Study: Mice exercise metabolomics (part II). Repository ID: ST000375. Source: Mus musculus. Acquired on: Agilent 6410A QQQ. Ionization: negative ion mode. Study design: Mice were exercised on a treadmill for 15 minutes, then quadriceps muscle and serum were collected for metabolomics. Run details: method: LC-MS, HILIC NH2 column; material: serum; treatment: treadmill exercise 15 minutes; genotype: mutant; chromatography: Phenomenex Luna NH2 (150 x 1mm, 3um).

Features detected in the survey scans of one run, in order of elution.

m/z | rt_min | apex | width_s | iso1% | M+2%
150.888 | 11.88 | 1.0e3 | 19 | - | -
209.935 | 11.88 | 9.9e2 | 19 | - | -
721.480 | 11.88 | 9.0e2 | 15 | - | -
179.057 | 11.89 | 3.8e3 | 14 | - | -
195.050 | 11.89 | 2.5e3 | 12 | 16 | -
719.467 | 11.89 | 2.4e3 | 12 | 51 | -
193.055 | 11.89 | 1.1e3 | 18 | - | -
248.044 | 11.91 | 1.4e3 | 22 | - | -
263.057 | 11.93 | 9.1e2 | 14 | - | -
132.868 | 11.93 | 9.0e2 | 24 | - | -
699.495 | 11.94 | 1.6e3 | 20 | - | -
136.936 | 11.94 | 9.9e2 | 30 | - | -
398.133 | 11.96 | 1.1e3 | 11 | - | -
288.066 | 11.96 | 8.7e2 | 19 | - | -
152.884 | 11.99 | 1.3e3 | 27 | - | -
166.020 | 11.99 | 1.0e3 | 14 | - | -
165.042 | 12.01 | 1.5e3 | 16 | - | -
248.047 | 12.01 | 1.4e3 | 32 | - | -
234.924 | 12.01 | 8.9e2 | 21 | - | -
325.019 | 12.03 | 1.9e3 | 35 | - | -
327.016 | 12.03 | 9.3e2 | 10 | - | -
286.062 | 12.04 | 3.8e3 | 15 | 21 | -
683.476 | 12.04 | 2.8e3 | 11 | 48 | -
276.053 | 12.08 | 1.0e3 | 54 | - | -
199.806 | 12.09 | 2.0e3 | 65 | - | -
307.068 | 12.09 | 9.7e2 | 11 | - | -
470.258 | 12.09 | 8.3e2 | 10 | - | -
695.468 | 12.14 | 1.2e3 | 18 | - | -
331.105 | 12.14 | 9.2e2 | 21 | - | -
234.923 | 12.14 | 8.3e2 | 9 | - | -
288.909 | 12.16 | 1.9e3 | 40 | - | -
176.985 | 12.19 | 1.7e3 | 15 | - | -
233.000 | 12.19 | 9.2e2 | 13 | - | -
164.837 | 12.21 | 9.9e2 | 26 | - | -
173.105 | 12.21 | 8.9e2 | 50 | - | -
308.100 | 12.26 | 1.8e3 | 11 | - | -
195.046 | 12.26 | 1.3e3 | 6 | - | -
308.097 | 12.28 | 2.0e3 | 7 | - | -
194.909 | 12.29 | 1.1e3 | 8 | - | -
208.073 | 12.29 | 9.2e2 | 14 | - | -
647.466 | 12.34 | 2.5e3 | 16 | - | -
330.081 | 12.36 | 1.2e3 | 64 | - | -
329.093 | 12.38 | 9.7e2 | 58 | - | -
326.066 | 12.39 | 3.3e3 | 7 | - | -
285.101 | 12.39 | 1.5e3 | 48 | - | -
648.469 | 12.41 | 1.3e3 | 16 | - | -
233.000 | 12.41 | 8.4e2 | 6 | - | -
326.062 | 12.43 | 3.3e3 | 11 | 26 | 40
316.062 | 12.43 | 9.9e2 | 9 | - | -
711.469 | 12.44 | 1.1e3 | 13 | - | -
256.237 | 12.48 | 1.2e3 | 93 | - | -
339.036 | 12.49 | 2.0e3 | 38 | - | -
345.090 | 12.49 | 1.6e3 | 26 | - | -
337.078 | 12.51 | 1.2e3 | 8 | - | -
274.054 | 12.53 | 2.5e3 | 72 | - | -
327.019 | 12.53 | 1.3e3 | 32 | - | -
337.082 | 12.53 | 1.2e3 | 10 | - | -
171.140 | 12.53 | 1.2e3 | 24 | - | -
341.030 | 12.53 | 8.5e2 | 8 | - | -
268.902 | 12.53 | 8.4e2 | 24 | - | -
641.427 | 12.54 | 3.6e3 | 14 | 32 | 14
172.833 | 12.56 | 1.0e3 | 31 | - | -
288.068 | 12.56 | 1.0e3 | 12 | - | -
233.926 | 12.58 | 1.1e3 | 45 | - | -
325.021 | 12.59 | 2.6e3 | 69 | - | -
276.051 | 12.59 | 1.3e3 | 32 | - | -
136.891 | 12.59 | 9.9e2 | 23 | - | -
388.131 | 12.61 | 8.3e2 | 42 | - | -
248.047 | 12.63 | 1.9e3 | 17 | - | -
627.412 | 12.63 | 1.3e3 | 14 | - | -
193.054 | 12.63 | 1.2e3 | 28 | - | -
248.972 | 12.66 | 3.7e3 | 9 | - | -
316.063 | 12.66 | 1.1e3 | 20 | - | -
347.092 | 12.66 | 1.0e3 | 63 | - | -
345.091 | 12.68 | 1.9e3 | 44 | - | -
174.956 | 12.68 | 1.3e3 | 49 | - | -
274.053 | 12.69 | 2.8e3 | 57 | - | -
170.835 | 12.69 | 1.6e3 | 72 | - | -
248.044 | 12.73 | 2.0e3 | 37 | - | -
250.981 | 12.73 | 1.5e3 | 27 | - | -
288.070 | 12.73 | 9.2e2 | 28 | - | -
310.901 | 12.73 | 8.5e2 | 7 | - | -
161.844 | 12.74 | 8.2e2 | 30 | - | -
261.058 | 12.76 | 2.8e3 | 75 | - | -
233.926 | 12.76 | 1.4e3 | 41 | - | -
136.937 | 12.79 | 9.3e2 | 34 | - | -
613.396 | 12.79 | 8.1e2 | 21 | 59 | -
487.284 | 12.81 | 1.7e3 | 42 | - | -
199.807 | 12.83 | 2.5e3 | 118 | - | -
193.051 | 12.83 | 1.1e3 | 8 | - | -
339.035 | 12.86 | 1.8e3 | 45 | 26 | -
263.054 | 12.86 | 1.0e3 | 18 | - | -
137.037 | 12.88 | 2.5e3 | 11 | - | -
239.115 | 12.88 | 1.0e3 | 16 | - | -
160.843 | 12.89 | 2.7e3 | 116 | - | -
208.072 | 12.89 | 9.7e2 | 43 | - | -
250.041 | 12.89 | 8.5e2 | 18 | - | -
331.107 | 12.94 | 1.3e3 | 28 | - | -
168.839 | 12.94 | 9.5e2 | 68 | - | -
214.917 | 12.94 | 9.5e2 | 11 | - | -
